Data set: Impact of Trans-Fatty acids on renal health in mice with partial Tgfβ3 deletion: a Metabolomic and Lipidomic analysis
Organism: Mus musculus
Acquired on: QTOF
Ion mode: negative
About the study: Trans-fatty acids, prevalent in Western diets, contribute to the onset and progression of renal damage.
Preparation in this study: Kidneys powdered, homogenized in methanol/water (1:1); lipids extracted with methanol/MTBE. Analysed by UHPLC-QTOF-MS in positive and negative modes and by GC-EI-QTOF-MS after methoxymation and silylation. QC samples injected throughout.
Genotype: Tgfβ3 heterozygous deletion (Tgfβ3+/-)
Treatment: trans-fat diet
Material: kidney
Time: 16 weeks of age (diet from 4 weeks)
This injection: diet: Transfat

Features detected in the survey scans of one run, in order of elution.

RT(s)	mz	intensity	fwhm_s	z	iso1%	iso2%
1275	1250.179	1.6e3	127	-	-	-
1275	1248.184	1.3e3	144	-	-	-
1275	1258.210	1.1e3	147	1	115	-
1275	340.204	9.8e2	39	-	-	-
1275	61.989	9.6e2	23	-	-	-
1276	353.859	1.4e3	21	-	-	-
1276	340.857	1.2e3	39	-	-	-
1276	1246.220	9.9e2	41	-	-	-
1276	136.863	9.7e2	9	-	-	-
1277	1260.208	1.3e3	146	-	-	-
1277	494.875	1.0e3	35	-	-	-
1277	426.891	1.0e3	140	-	-	-
1277	342.848	9.9e2	16	-	-	-
1278	236.927	1.1e3	30	-	-	-
1278	84.939	9.8e2	11	-	-	-
1278	363.928	9.6e2	20	-	-	-
1280	1251.178	1.3e3	128	1	81	-
1280	1261.206	1.0e3	69	-	-	-
1281	250.145	1.0e3	8	-	-	-
1281	151.922	9.7e2	8	-	-	-
1282	814.100	1.2e3	288	-	-	-
1282	521.775	1.2e3	34	-	-	-
1283	324.892	1.4e3	15	-	-	-
1283	233.946	1.2e3	10	-	-	-
1283	117.935	1.1e3	73	-	-	-
1284	768.709	1.3e3	22	-	-	-
1284	266.152	1.0e3	65	-	-	-
1284	291.883	1.0e3	29	-	-	-
1284	372.899	9.9e2	27	-	-	-
1287	597.008	1.1e3	36	-	-	-
1287	148.953	1.0e3	16	-	-	-
1289	308.860	1.6e3	69	-	-	-
1290	329.958	1.2e3	229	-	-	-
1290	398.880	9.7e2	13	-	-	-
1291	157.931	1.2e3	118	-	-	-
1291	730.051	1.2e3	219	-	-	-
1291	1265.178	9.8e2	114	-	-	-
1292	444.016	1.1e3	16	-	-	-
1292	248.886	9.8e2	13	-	-	-
1293	336.860	2.0e3	21	-	-	-
1293	336.877	1.8e3	21	-	-	-
1294	260.916	1.2e3	26	-	-	-
1294	219.950	1.1e3	8	-	-	-
1294	523.779	9.6e2	31	-	-	-
1295	143.938	1.2e3	7	-	-	-
1296	170.911	1.1e3	39	-	-	-
1296	97.946	1.1e3	48	-	-	-
1297	354.979	1.1e3	36	-	-	-
1298	365.890	1.2e3	77	-	-	-
1298	330.895	1.1e3	103	-	-	-
1298	144.923	1.0e3	49	-	-	-
1298	252.997	9.8e2	28	-	-	-
1298	340.204	9.6e2	9	-	-	-
1299	248.882	1.1e3	19	-	-	-
1300	236.948	1.2e3	30	-	-	-
1301	188.933	1.7e3	28	-	-	-
1301	149.907	1.0e3	10	-	-	-
1303	281.951	1.2e3	25	-	-	-
1303	213.916	1.2e3	126	-	-	-
1303	225.897	9.5e2	33	-	-	-
1304	123.878	1.0e3	14	-	-	-
1305	180.916	1.7e3	14	-	-	-
1305	1273.207	1.5e3	165	-	-	-
1305	500.976	1.0e3	39	-	-	-
1306	309.858	1.2e3	167	-	-	-
1306	233.946	1.2e3	4	-	-	-
1306	217.952	1.0e3	18	-	-	-
1310	239.905	1.1e3	122	-	-	-
1310	171.875	1.0e3	36	-	-	-
1310	416.848	1.0e3	65	-	-	-
1311	143.938	1.3e3	8	-	-	-
1311	560.977	1.1e3	38	-	-	-
1311	116.986	1.1e3	8	-	-	-
1311	524.978	9.8e2	25	-	-	-
1312	1249.183	1.3e3	137	-	-	-
1312	311.961	1.0e3	13	-	-	-
1313	201.893	9.8e2	13	-	-	-
1314	1274.206	1.5e3	157	1	73	-
1314	666.064	1.2e3	172	-	-	-
1314	1263.185	1.1e3	114	1	118	-
1314	372.901	1.0e3	12	-	-	-
1316	188.948	1.5e3	8	-	-	-
1317	274.863	1.3e3	99	-	-	-
1317	128.932	1.3e3	157	-	-	-
1317	151.895	1.2e3	94	-	-	-
1317	233.929	1.1e3	6	-	-	-
1319	216.873	9.4e2	6	-	-	-
1320	117.936	1.2e3	77	-	-	-
1320	236.947	1.2e3	14	-	-	-
1321	152.901	1.3e3	16	-	-	-
1321	267.934	1.0e3	89	-	-	-
1322	1272.207	1.4e3	159	-	-	-
1322	255.941	1.0e3	36	-	-	-
1322	342.848	9.5e2	9	-	-	-
1323	1262.190	1.1e3	137	-	-	-
1323	174.997	1.1e3	88	-	-	-
1325	147.964	2.6e3	382	-	-	-
1325	829.096	1.1e3	28	-	-	-
1326	236.949	1.2e3	5	-	-	-
1326	362.943	1.1e3	170	-	-	-
1326	962.137	9.8e2	82	-	-	-
1327	219.967	2.2e3	372	-	-	-
1327	336.866	2.0e3	32	-	-	-
1327	166.923	1.0e3	31	-	-	-
1328	98.939	1.8e3	336	-	-	-
1328	740.081	1.2e3	350	-	-	-
1328	321.893	1.2e3	29	-	-	-
1328	116.986	1.0e3	11	-	-	-
1328	342.842	9.5e2	5	-	-	-
1329	350.861	1.5e3	190	-	-	-
1329	174.908	1.3e3	146	-	-	-
1329	573.790	1.1e3	145	-	-	-
1330	474.980	1.2e3	11	-	-	-
1330	310.859	9.8e2	27	-	-	-
1330	592.834	9.4e2	55	-	-	-
1331	468.832	1.2e3	179	-	-	-
1333	306.911	1.2e3	80	-	-	-
1333	61.989	1.1e3	11	-	-	-
1334	225.897	1.0e3	19	-	-	-
1335	97.947	1.1e3	13	-	-	-
1335	598.852	9.7e2	8	-	-	-
1336	336.859	2.1e3	10	-	-	-
1336	303.862	1.4e3	125	-	-	-
1336	92.903	1.3e3	106	-	-	-
1338	291.884	1.2e3	122	-	-	-
1338	236.948	1.2e3	5	-	-	-
1338	57.961	1.2e3	46	-	-	-
1338	342.850	1.0e3	27	-	-	-
1338	1322.203	9.8e2	18	-	-	-
1338	598.006	9.6e2	26	-	-	-
1339	163.925	2.4e3	749	-	-	-
1339	618.784	9.5e2	14	-	-	-
1340	305.863	1.9e3	216	-	-	-
1340	412.994	1.2e3	39	-	-	-
1340	150.962	1.2e3	62	-	-	-
1340	455.790	1.0e3	27	-	-	-
1341	1324.198	1.4e3	134	1	72	63
1342	398.884	1.2e3	35	-	-	-
1342	330.895	1.1e3	24	-	-	-
1342	1323.201	1.0e3	45	-	-	-
1343	523.778	1.2e3	75	-	-	-
1344	219.950	1.4e3	10	-	-	-
1344	181.992	1.2e3	121	-	-	-
1344	1347.226	1.1e3	87	-	-	-
1344	550.799	1.0e3	27	-	-	-
1345	180.914	1.5e3	11	-	-	-
1345	281.951	1.2e3	24	-	-	-
1345	1334.227	1.1e3	110	-	-	-
1345	166.866	1.0e3	7	-	-	-
1346	263.866	3.5e3	699	-	-	-
1346	489.828	1.2e3	106	-	-	-
1346	174.908	1.2e3	14	-	-	-
1346	170.911	1.2e3	31	-	-	-
1346	372.974	1.1e3	20	-	-	-
1347	796.740	9.5e2	12	-	-	-
1348	340.985	1.3e3	351	-	-	-
1348	260.916	1.2e3	76	-	-	-
1348	335.862	1.1e3	18	-	-	-
1348	171.875	1.0e3	27	-	-	-
1348	365.889	1.0e3	9	-	-	-
1348	392.884	9.4e2	13	-	-	-
1349	144.992	2.3e3	113	-	-	-
1349	110.979	1.8e3	144	-	-	-
1349	184.919	1.1e3	13	-	-	-
1349	236.947	1.1e3	10	-	-	-
1349	113.942	1.1e3	9	-	-	-
1350	480.880	9.5e2	61	-	-	-
1351	100.953	3.5e3	10	-	-	-
1351	208.984	1.5e3	143	-	-	-
1351	520.908	1.0e3	13	-	-	-
1352	453.788	1.2e3	131	-	-	-
1353	170.988	1.9e3	88	-	-	-
1353	378.981	1.5e3	157	-	-	-
1353	422.971	1.0e3	15	-	-	-
1354	510.981	1.3e3	98	-	-	-
1354	560.978	1.2e3	82	-	-	-
1354	250.983	1.1e3	201	-	-	-
1355	474.840	1.1e3	91	-	-	-
1356	460.987	1.2e3	66	-	-	-
1356	376.948	9.8e2	9	-	-	-
1357	166.866	1.2e3	18	-	-	-
1357	219.950	1.2e3	9	-	-	-
1357	131.996	9.6e2	12	-	-	-
1357	367.903	9.5e2	24	-	-	-
1358	104.996	1.3e3	39	-	-	-
1358	374.986	9.9e2	81	-	-	-
1359	494.875	1.1e3	68	-	-	-
1359	123.878	1.0e3	36	-	-	-
1360	154.992	1.7e3	50	-	-	-
1360	233.946	1.0e3	16	-	-	-
1361	790.957	1.1e3	17	-	-	-
1361	97.946	1.1e3	27	-	-	-
1361	478.823	9.6e2	45	-	-	-
1362	228.990	3.2e3	133	-	-	-
1362	676.966	1.8e3	91	-	-	-
1362	462.977	1.4e3	126	-	-	-
1362	304.983	1.3e3	117	-	-	-
1363	281.986	3.9e3	118	-	-	-
1363	254.987	1.6e3	101	-	-	-
1363	521.775	1.4e3	115	-	-	-
